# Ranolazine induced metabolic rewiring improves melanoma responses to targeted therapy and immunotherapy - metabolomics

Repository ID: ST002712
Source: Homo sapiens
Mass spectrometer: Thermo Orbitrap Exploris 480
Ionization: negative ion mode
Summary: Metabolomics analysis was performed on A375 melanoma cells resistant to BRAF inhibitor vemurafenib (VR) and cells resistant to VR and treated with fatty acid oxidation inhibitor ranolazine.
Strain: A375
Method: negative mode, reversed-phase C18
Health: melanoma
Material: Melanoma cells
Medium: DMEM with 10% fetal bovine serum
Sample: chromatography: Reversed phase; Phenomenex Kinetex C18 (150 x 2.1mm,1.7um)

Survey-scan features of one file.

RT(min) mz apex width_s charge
0.89 372.927 7.4e4 12 -
0.89 172.958 6.0e4 9 -
0.89 122.968 4.9e4 5 -
0.89 270.942 4.2e5 8 -
0.89 570.924 1.3e5 12 -
0.89 558.902 6.8e4 4 -
0.90 116.929 6.7e5 4 -
0.90 272.958 3.8e5 12 -
0.90 190.955 3.2e5 11 -
0.90 392.938 2.3e5 8 -
0.90 228.932 2.1e5 7 -
0.90 526.897 1.4e5 8 -
0.90 488.920 1.1e5 13 -
0.90 406.917 8.9e4 11 -
0.90 498.902 8.7e4 7 -
0.90 286.916 7.8e4 8 -
0.90 180.926 6.9e4 6 -
0.90 334.896 6.3e4 8 -
0.90 484.887 5.6e4 7 -
0.90 135.045 5.0e4 27 -
0.91 71.014 9.1e4 2 -
0.91 262.929 7.6e4 7 -
0.91 141.024 5.2e4 6 -
0.91 324.914 4.9e4 10 -
0.91 144.975 4.8e4 9 -
0.91 100.986 2.2e5 12 -
0.91 444.894 8.4e4 7 -
0.91 74.962 5.9e4 6 -
0.91 362.891 5.7e4 7 -
0.92 376.907 1.3e5 9 -
0.92 188.939 1.2e5 10 -
0.92 446.910 6.7e4 4 -
0.92 89.024 5.3e5 1 -
0.92 162.960 2.9e5 9 -
0.92 310.935 2.7e5 8 -
0.92 304.940 1.3e5 12 -
0.92 378.922 1.2e5 9 -
0.92 244.963 1.0e5 9 -
0.92 268.924 5.5e4 6 -
0.92 612.796 5.3e4 5 -
0.93 344.932 6.6e4 11 -
0.93 400.868 5.0e4 6 -
0.93 218.950 1.6e5 17 -
0.93 340.945 1.2e5 15 -
0.93 256.927 1.2e5 10 -
0.94 222.937 1.3e5 12 -
0.94 113.024 9.9e4 53 -
0.94 176.984 7.2e4 25 -
0.96 166.994 5.8e5 3 1
0.96 300.953 1.8e5 21 -
0.96 227.398 1.3e5 1 -
0.96 296.919 9.0e4 8 -
0.96 132.923 5.3e4 9 -
0.97 258.942 8.0e4 14 -
0.98 89.024 5.2e5 4 -
0.98 84.009 7.9e4 32 -
0.98 490.936 5.1e4 15 -
0.99 306.956 4.9e4 7 -
0.99 141.014 1.0e5 6 -
1.00 96.970 6.7e5 2 -
1.00 157.051 4.9e4 4 -
1.00 152.978 9.5e4 23 -
1.01 368.940 6.3e4 25 -
1.02 96.970 6.5e5 13 -
1.02 166.994 4.3e5 3 -
1.02 68.014 3.2e5 13 -
1.02 76.988 7.3e4 1 -
1.03 532.947 5.5e4 19 -
1.03 450.944 6.1e4 24 -
1.04 134.047 3.4e5 7 -
1.04 116.972 2.2e5 17 -
1.05 107.025 6.3e4 24 -
1.06 166.994 3.7e5 10 -
1.06 201.026 1.6e5 11 1
1.06 317.977 1.4e5 30 -
1.06 283.029 4.8e4 10 -
1.07 302.969 5.1e4 21 -
1.08 187.010 5.1e4 14 -
1.09 89.024 5.0e5 39 -
1.09 96.009 5.5e4 56 -
1.11 97.041 2.3e5 28 -
1.11 227.399 9.2e4 5 -
1.11 65.015 7.9e4 58 -
1.13 85.004 1.4e5 13 -
1.14 164.072 2.8e5 5 -
1.14 246.075 5.3e4 19 -
1.15 134.047 3.4e5 8 -
1.15 98.025 2.9e5 7 1
1.15 115.051 2.7e5 6 -
1.15 86.025 2.3e5 33 -
1.15 92.025 9.5e4 49 -
1.16 115.051 2.8e5 1 -
1.16 299.006 7.7e4 18 -
1.16 115.076 1.7e5 50 -
1.17 202.987 1.2e5 10 -
1.17 129.092 1.3e5 15 -
1.18 157.123 7.3e5 5 -
1.19 262.976 4.8e4 28 -
1.20 217.003 3.2e5 35 -
1.20 227.401 8.0e4 8 -
1.21 86.025 2.4e5 1 -
1.21 102.957 1.4e5 12 -
1.22 115.051 3.1e5 3 -
1.22 91.030 5.6e4 18 -
1.23 75.009 4.5e5 11 -
1.23 68.014 3.4e5 8 -
1.23 74.025 3.4e5 34 -
1.23 98.025 2.9e5 4 -
1.23 86.025 2.3e5 4 -
1.23 99.020 1.6e5 30 -
1.23 95.025 1.4e5 26 -
1.23 69.009 1.2e5 54 -
1.23 96.960 8.6e4 25 -
1.23 136.052 6.1e4 12 -
1.23 113.036 1.5e5 19 -
1.24 101.024 3.1e5 2 -
1.25 164.072 2.9e5 2 -
1.25 97.041 2.0e5 8 -
1.25 99.006 5.5e5 4 -
1.29 75.009 4.4e5 1 -
1.29 91.030 5.9e4 9 -
1.29 74.025 3.7e5 8 -
1.29 115.051 2.8e5 4 -
1.29 102.020 5.0e4 54 -
1.29 97.041 2.0e5 2 -
1.30 227.401 6.0e4 3 -
1.30 164.072 3.3e5 2 -
1.30 227.399 6.5e4 6 -
1.31 75.009 4.1e5 3 -
1.31 68.014 3.0e5 2 -
1.31 103.015 9.1e4 59 -
1.31 113.036 1.4e5 2 -
1.32 164.072 3.5e5 3 1
1.32 115.051 2.9e5 4 -
1.33 98.025 2.9e5 1 -
1.34 68.014 2.9e5 3 -
1.34 99.009 7.5e4 6 -
1.34 143.108 2.0e5 2 -
1.36 86.025 2.2e5 3 -
1.38 143.108 1.8e5 1 -
1.38 98.025 3.0e5 4 -
1.38 68.014 3.0e5 2 1
1.39 86.025 2.3e5 2 -
1.39 129.056 2.0e5 5 -
1.39 143.108 1.8e5 1 -
1.39 97.041 1.7e5 2 -
1.39 85.004 1.3e5 7 -
1.39 227.401 6.1e4 4 -
1.40 74.025 3.3e5 3 -
1.42 143.108 2.0e5 1 -
1.42 99.020 1.4e5 8 -
1.42 177.968 1.1e5 25 -
1.43 115.051 3.0e5 13 -
1.43 99.009 6.1e4 1 -
1.43 68.014 2.9e5 4 1
1.43 121.030 2.7e5 17 -
1.43 194.906 2.4e5 9 -
1.43 86.025 2.3e5 2 -
1.43 116.035 8.7e4 43 -
1.44 75.009 4.4e5 8 -
1.44 115.040 2.3e5 3 -
1.44 72.993 1.1e5 34 -
1.45 87.009 2.0e5 4 -
1.47 74.025 3.5e5 4 -
1.47 97.041 1.9e5 2 -
1.47 68.014 2.5e5 1 -
1.47 86.025 2.1e5 2 -
1.47 113.036 1.5e5 10 -
1.47 85.004 1.4e5 1 -
1.48 129.056 2.0e5 2 -
1.49 101.061 1.2e5 3 -
1.51 194.906 2.3e5 10 -
1.51 129.056 2.0e5 2 -
1.52 97.041 1.7e5 3 -
1.52 113.036 1.3e5 3 -
1.52 86.025 2.2e5 2 -
1.53 202.987 1.5e5 25 -
1.53 143.108 2.1e5 14 -
1.54 115.040 2.2e5 5 -
1.54 86.025 2.1e5 2 -
1.54 129.056 2.2e5 3 -
1.54 87.009 1.9e5 2 -
1.54 85.004 1.3e5 7 -
1.54 235.979 6.2e4 21 -
1.55 98.025 2.7e5 2 -
1.55 113.036 1.4e5 9 -
1.56 221.958 1.6e5 40 -
1.56 174.955 1.1e5 18 -
1.56 222.956 5.9e4 21 -
1.56 177.968 1.7e5 9 -
1.56 303.961 6.8e4 51 -
1.57 87.009 2.0e5 4 -
1.57 316.979 9.5e4 49 -
1.57 238.969 6.1e4 18 -
1.58 302.963 7.5e4 16 -
1.58 115.040 2.1e5 1 -
1.58 177.968 1.6e5 9 -
1.59 117.019 9.8e4 40 -
1.59 115.040 2.3e5 5 -
1.60 98.025 2.7e5 3 -
1.60 99.009 5.8e4 1 -
1.60 121.030 2.4e5 9 -
1.60 220.960 1.5e5 21 1
1.61 236.971 3.9e5 22 -
1.61 194.906 2.2e5 2 -
1.61 176.970 6.0e4 17 -
1.62 155.002 1.0e5 40 -
1.62 227.400 5.6e4 10 -
1.62 98.025 2.7e5 2 -
1.63 74.025 3.3e5 5 -
1.64 86.025 2.2e5 5 -
1.64 85.004 1.3e5 11 -
1.64 87.009 1.9e5 2 -
1.64 97.041 1.8e5 7 -
1.65 98.025 2.8e5 2 -
1.67 99.006 2.5e5 3 -
1.67 98.025 2.6e5 1 -
1.67 86.025 2.1e5 1 -
1.67 157.087 1.6e5 3 -
1.68 75.009 4.0e5 12 -
1.68 115.040 2.3e5 4 -
1.68 87.009 1.9e5 3 -
1.69 160.936 1.2e5 25 -
1.70 115.040 2.2e5 1 -
1.71 98.025 2.8e5 2 -
1.72 74.025 3.3e5 16 -
1.72 87.009 2.3e5 1 -
1.72 68.014 3.1e5 18 -
1.72 86.025 2.1e5 3 -
1.72 97.041 1.9e5 1 -
1.72 157.051 1.6e5 2 -
1.72 113.036 1.4e5 3 -
1.73 211.061 6.0e4 2 -
1.74 115.051 3.0e5 17 -
1.74 113.036 1.3e5 7 -
1.74 213.077 1.9e5 2 -
1.74 171.066 1.0e5 2 -
1.74 187.010 7.9e4 12 -
1.74 187.098 3.1e5 1 -
1.74 245.103 3.1e5 1 1
1.74 326.111 2.0e5 2 -
1.74 312.095 2.0e5 2 -
1.74 302.066 1.1e5 2 -
1.74 134.047 1.1e5 2 -
1.74 266.090 8.7e4 2 -
1.74 167.035 6.8e4 1 -
1.74 329.085 5.4e4 2 -
1.75 215.093 6.1e5 2 1
1.75 97.041 1.9e5 7 -
1.75 72.009 1.6e5 60 -
1.75 243.087 1.2e5 2 -
1.75 87.020 6.3e4 65 -
1.75 123.045 6.1e4 2 -
1.75 259.082 5.8e4 2 -
1.75 227.093 1.8e5 4 -
1.75 99.020 1.6e5 25 -
1.75 95.025 1.5e5 22 -
1.75 91.030 8.6e4 6 -
1.75 265.094 7.1e4 1 -
1.76 201.026 1.7e5 13 1
1.76 241.072 9.1e4 1 -
1.76 164.072 7.1e4 2 -
1.76 229.108 4.8e5 1 1
1.76 86.025 2.3e5 9 -
1.76 145.087 9.3e4 2 -
1.76 186.114 8.5e4 13 -
1.76 826.076 8.2e4 1 -
1.76 281.108 7.8e4 2 -
1.76 826.243 7.4e4 2 -
1.76 137.024 4.8e4 2 -
1.77 273.098 3.3e5 2 1
1.77 247.119 2.1e5 1 -
1.77 239.093 1.6e5 2 -
1.77 82.030 6.7e4 52 -
1.77 165.019 6.4e4 1 -
1.77 189.113 5.7e4 4 -
1.77 263.097 5.4e4 2 -
1.77 259.119 3.6e5 2 1
1.77 106.041 3.1e5 4 -
1.77 271.070 2.0e5 1 -
1.77 109.041 1.8e5 51 -
1.77 299.114 1.4e5 3 -
1.77 155.108 8.0e4 2 -
1.77 174.059 5.4e4 1 -
1.78 257.103 6.2e5 2 1
1.78 199.098 3.3e5 2 1
1.78 375.166 2.2e5 2 -
1.78 124.052 7.0e4 5 -
1.78 179.035 5.8e4 2 -
1.78 122.036 4.9e4 5 -
1.78 201.113 4.0e5 1 1
1.78 243.171 1.8e5 1 -
1.78 285.098 8.5e4 3 -
1.78 283.083 7.5e4 1 -
1.79 255.088 2.3e5 2 -
1.79 327.145 1.8e5 2 -
1.79 197.082 1.4e5 3 -
1.79 311.068 1.2e5 1 -
1.79 399.166 1.1e5 3 -
1.79 385.151 9.5e4 4 -
1.79 253.107 8.9e4 4 -
1.79 193.051 8.7e4 1 -
1.79 341.124 8.3e4 3 -
1.79 233.103 8.3e4 5 -
1.79 415.161 6.6e4 2 -
1.79 185.028 6.3e4 1 -
1.79 401.145 5.7e4 1 -
1.79 357.119 5.4e4 1 -
1.79 295.119 5.0e4 2 -
1.79 489.198 4.9e4 1 -
1.79 182.010 3.7e5 1 -
1.79 171.048 2.5e5 2 -
1.79 101.061 2.1e5 25 -
1.79 360.239 1.3e5 1 -
1.79 207.012 1.3e5 1 -
1.79 325.130 1.1e5 2 -
1.79 355.140 9.6e4 2 -
1.79 369.156 9.3e4 2 -
1.79 339.145 8.0e4 3 -
1.79 371.135 7.6e4 1 -
1.79 443.193 7.5e4 2 -
1.79 383.171 7.4e4 3 -
1.79 369.119 6.3e4 1 -
1.79 327.109 6.1e4 3 -
1.79 353.161 5.7e4 3 -
1.79 383.134 5.3e4 1 -
1.79 191.071 4.8e4 1 -
1.79 309.134 4.8e4 2 -
1.79 168.989 4.9e5 1 -
1.79 353.049 2.9e5 1 -
1.79 212.979 2.3e5 1 -
1.79 231.124 2.0e5 2 -
1.79 277.156 1.8e5 1 -
1.79 159.103 1.6e5 3 -
1.79 183.005 9.9e4 1 -
1.79 153.092 6.9e4 3 -
1.79 110.036 5.7e4 9 -
1.79 429.177 5.7e4 3 -
1.79 441.177 4.9e4 2 -
1.80 251.969 4.7e5 1 2
1.80 217.108 3.3e5 3 -
1.80 255.124 2.9e5 3 1
1.80 228.913 1.3e5 1 -
1.80 263.114 1.3e5 3 -
1.80 273.171 1.2e5 2 -
1.80 799.954 8.5e4 1 -
1.80 165.056 7.0e4 4 -
1.80 375.131 5.4e4 2 -
1.80 397.187 5.3e4 2 -
1.80 475.219 4.8e4 3 -
1.80 287.150 4.1e5 2 1
1.80 252.968 3.5e5 2 -
1.80 275.150 3.3e5 2 1
1.80 213.113 3.1e5 3 -
1.80 271.155 2.4e5 2 -
1.80 183.103 2.1e5 4 -
1.80 277.129 1.2e5 5 -
1.80 931.599 9.4e4 1 -
1.80 345.192 8.8e4 4 -
1.80 427.198 7.8e4 2 -
1.80 413.182 7.7e4 3 -
1.80 274.048 7.4e4 1 -
1.80 169.123 7.1e4 9 -
1.80 327.181 7.0e4 4 -
1.80 457.208 6.8e4 2 -
1.80 487.219 5.9e4 3 -
1.80 517.230 5.5e4 2 -
1.80 143.035 5.3e4 5 -
1.80 471.224 5.2e4 2 -
1.81 243.124 5.8e5 3 1
1.81 269.103 2.3e5 2 -
1.81 127.040 2.2e5 12 -
1.81 347.135 1.7e5 3 -
1.81 159.066 1.4e5 5 -
1.81 236.096 1.0e5 1 -
1.81 329.197 9.9e4 6 -
1.81 401.088 8.0e4 1 -
1.81 131.035 7.9e4 27 -
1.81 180.989 7.5e4 1 -
1.81 531.245 7.0e4 1 -
1.81 369.192 5.9e4 2 -
1.81 404.201 5.3e4 3 -
1.81 445.245 5.1e4 2 -
1.81 173.118 5.4e5 3 -
1.81 227.129 3.9e5 4 1
1.81 214.145 2.7e5 1 -
1.81 269.140 2.1e5 4 -
1.81 333.119 2.0e5 2 -
1.81 244.986 1.9e5 2 -
1.81 285.171 1.5e5 2 -
1.81 315.109 1.5e5 2 -
1.81 224.057 1.2e5 1 -
1.81 193.090 1.1e5 3 -
1.81 197.020 1.1e5 1 -
1.81 323.090 9.7e4 2 -
1.81 459.224 9.2e4 3 -
1.81 350.110 8.2e4 2 -
1.81 231.160 7.5e4 2 -
1.81 287.187 6.7e4 2 -
1.81 391.161 6.3e4 3 -
